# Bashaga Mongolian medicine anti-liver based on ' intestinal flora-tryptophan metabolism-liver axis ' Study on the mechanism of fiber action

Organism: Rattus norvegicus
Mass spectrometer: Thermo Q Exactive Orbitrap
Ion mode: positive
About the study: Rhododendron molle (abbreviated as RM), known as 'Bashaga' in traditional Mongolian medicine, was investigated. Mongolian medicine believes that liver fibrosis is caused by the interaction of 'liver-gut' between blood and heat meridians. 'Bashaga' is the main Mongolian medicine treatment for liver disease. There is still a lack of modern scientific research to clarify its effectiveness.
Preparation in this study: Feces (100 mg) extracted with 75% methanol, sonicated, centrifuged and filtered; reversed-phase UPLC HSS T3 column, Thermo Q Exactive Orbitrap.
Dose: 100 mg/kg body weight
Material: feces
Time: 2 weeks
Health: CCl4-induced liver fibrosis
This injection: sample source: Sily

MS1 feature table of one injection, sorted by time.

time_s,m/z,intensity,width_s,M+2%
158,188.128,9.4e5,23,-
158,244.985,8.4e5,8,-
158,150.055,4.2e5,44,-
158,171.969,4.0e5,8,-
158,145.061,3.8e5,10,-
158,127.050,3.2e5,8,-
158,144.113,2.3e5,10,-
158,249.983,2.3e5,8,-
158,185.948,2.2e5,47,-
160,143.959,2.7e6,8,-
160,148.977,2.2e6,41,-
160,276.897,1.6e6,10,-
160,287.889,1.5e6,10,-
160,126.972,1.4e6,14,-
160,241.884,1.3e6,8,-
160,140.951,1.3e6,80,-
160,115.964,1.0e6,29,-
160,116.972,7.5e5,14,-
160,180.990,7.3e5,16,-
160,141.964,5.9e5,54,-
160,186.981,5.5e5,14,-
160,186.956,5.4e5,14,-
160,118.123,5.1e5,12,-
160,176.972,5.1e5,35,-
160,262.877,4.5e5,6,-
160,199.975,4.4e5,10,-
160,172.956,3.6e5,12,-
160,231.899,3.2e5,6,-
160,281.875,3.0e5,6,-
160,285.893,2.8e5,6,-
160,303.884,2.6e5,10,-
160,203.959,2.3e5,49,-
160,156.966,2.2e5,30,-
160,263.865,2.1e5,45,-
163,703.276,9.3e5,8,-
163,228.098,4.2e5,16,-
163,190.119,4.0e5,12,-
165,156.066,2.8e6,10,-
165,220.100,2.7e6,8,-
165,143.118,2.6e6,6,-
165,247.165,2.6e6,10,-
165,188.092,2.6e6,15,-
165,227.139,2.4e6,17,-
165,187.108,2.4e6,8,-
165,247.129,2.4e6,10,-
165,230.139,2.3e6,14,-
165,170.081,2.1e6,17,-
165,250.155,2.1e6,8,-
165,200.103,2.0e6,10,-
165,168.066,2.0e6,12,-
165,223.108,1.9e6,8,-
165,273.144,1.9e6,13,-
165,245.150,1.9e6,15,-
165,218.085,1.9e6,6,-
165,130.050,1.7e6,14,-
165,212.092,1.7e6,17,-
165,144.102,1.7e6,10,-
165,291.155,1.5e6,13,-
165,248.124,1.5e6,14,-
165,146.118,1.5e6,8,-
165,174.076,1.5e6,8,-
165,297.145,1.4e6,19,-
165,202.144,1.4e6,20,-
165,243.134,1.4e6,21,-
165,304.150,1.3e6,13,-
165,190.107,1.3e6,10,-
165,186.113,1.3e6,14,-
165,289.139,1.3e6,10,-
165,231.134,1.3e6,10,-
165,329.171,1.3e6,10,-
165,217.118,1.3e6,10,-
165,268.093,1.3e6,8,-
165,215.103,1.2e6,12,-
165,272.124,1.2e6,13,-
165,248.149,1.2e6,12,-
165,275.160,1.2e6,6,-
165,286.140,1.1e6,15,-
165,171.113,1.1e6,15,-
165,181.097,1.1e6,8,-
165,174.113,1.1e6,8,-
165,199.108,1.0e6,17,-
165,254.114,9.9e5,6,-
165,282.134,9.8e5,10,-
165,218.139,9.7e5,27,-
165,224.092,9.6e5,10,-
165,303.119,9.6e5,10,-
165,303.155,9.3e5,14,-
165,114.055,9.2e5,10,-
165,289.151,9.2e5,8,-
165,242.102,9.0e5,17,-
165,200.128,8.9e5,13,-
165,301.150,8.9e5,15,-
165,140.107,8.8e5,8,-
165,218.102,8.7e5,13,-
165,211.108,8.5e5,19,-
165,276.134,8.5e5,19,-
165,268.154,8.5e5,10,-
165,167.070,8.5e5,6,-
165,237.123,8.3e5,27,-
165,202.119,8.1e5,8,-
165,316.150,8.1e5,10,-
165,197.092,8.0e5,16,-
165,218.114,7.8e5,8,-
165,226.119,7.7e5,15,-
165,142.061,7.7e5,6,-
165,300.144,7.7e5,14,-
165,154.025,7.6e5,6,-
165,302.135,7.6e5,10,-
165,128.071,7.5e5,21,-
165,291.138,7.3e5,8,-
165,152.071,7.3e5,19,-
165,272.160,7.3e5,19,-
165,320.145,7.3e5,10,-
165,259.165,7.2e5,21,-
165,234.098,7.1e5,8,-
165,315.155,6.8e5,23,-
165,286.129,6.8e5,10,-
165,275.124,6.6e5,10,-
165,305.134,6.5e5,20,-
165,240.087,6.5e5,19,-
165,269.161,6.5e5,10,-
165,185.129,6.3e5,19,-
165,214.144,6.3e5,13,-
165,234.134,6.2e5,20,-
165,245.113,6.1e5,14,-
165,147.113,5.9e5,21,-
165,270.097,5.7e5,13,-
165,278.114,5.6e5,17,-
165,262.129,5.5e5,19,-
165,172.097,5.5e5,19,-
165,175.119,5.4e5,8,-
165,158.118,5.3e5,23,-
165,362.192,5.1e5,10,-
165,123.056,4.9e5,12,-
165,155.034,4.9e5,13,-
165,371.182,4.6e5,15,-
165,112.051,4.6e5,14,-
165,222.087,4.4e5,10,-
165,294.145,4.4e5,27,-
165,146.081,4.4e5,6,-
165,274.092,4.4e5,14,-
165,276.155,4.4e5,25,-
165,236.103,4.2e5,23,-
165,258.134,4.2e5,21,-
165,201.087,4.0e5,10,-
165,231.098,4.0e5,6,-
165,168.102,4.0e5,15,-
165,333.165,3.9e5,13,-
165,114.067,3.8e5,32,-
165,158.093,3.5e5,8,-
165,125.071,3.2e5,6,-
165,157.097,3.1e5,8,-
165,276.144,3.1e5,16,-
165,216.098,2.8e5,10,-
168,252.109,2.8e6,8,-
168,138.055,1.9e6,13,-
168,123.044,1.7e6,13,-
168,172.108,1.5e6,10,-
168,260.197,1.4e6,10,-
168,257.149,1.3e6,13,-
168,342.166,1.2e6,13,-
168,147.044,1.1e6,8,-
168,227.103,1.0e6,17,-
168,287.124,9.3e5,18,-
168,201.123,7.6e5,19,-
168,265.118,6.7e5,17,-
168,156.077,6.7e5,19,-
168,268.104,6.4e5,12,-
168,287.160,5.9e5,30,-
168,126.055,5.7e5,17,-
168,317.171,5.0e5,10,-
168,180.088,4.8e5,13,-
168,142.086,4.3e5,27,-
168,261.181,4.2e5,10,-
168,319.150,4.0e5,21,-
168,175.108,4.0e5,8,-
168,268.118,3.6e5,27,-
168,185.165,3.1e5,8,-
168,110.060,2.1e5,14,-
170,190.144,2.7e6,10,-
170,194.118,2.6e6,10,-
170,224.128,2.6e6,8,-
170,144.066,2.2e6,10,-
170,152.057,1.9e6,13,-
170,213.123,1.5e6,15,-
170,167.118,1.4e6,10,-
170,229.118,1.4e6,15,-
170,121.065,1.4e6,15,-
170,186.076,1.3e6,22,-
170,246.145,1.3e6,19,-
170,313.176,1.3e6,19,-
170,216.159,1.3e6,8,-
170,137.107,1.2e6,8,-
170,298.176,1.2e6,15,-
170,244.129,1.2e6,17,-
170,212.103,1.2e6,13,-
170,259.129,1.2e6,15,-
170,242.114,1.2e6,19,-
170,239.114,1.2e6,8,-
170,195.113,1.2e6,17,-
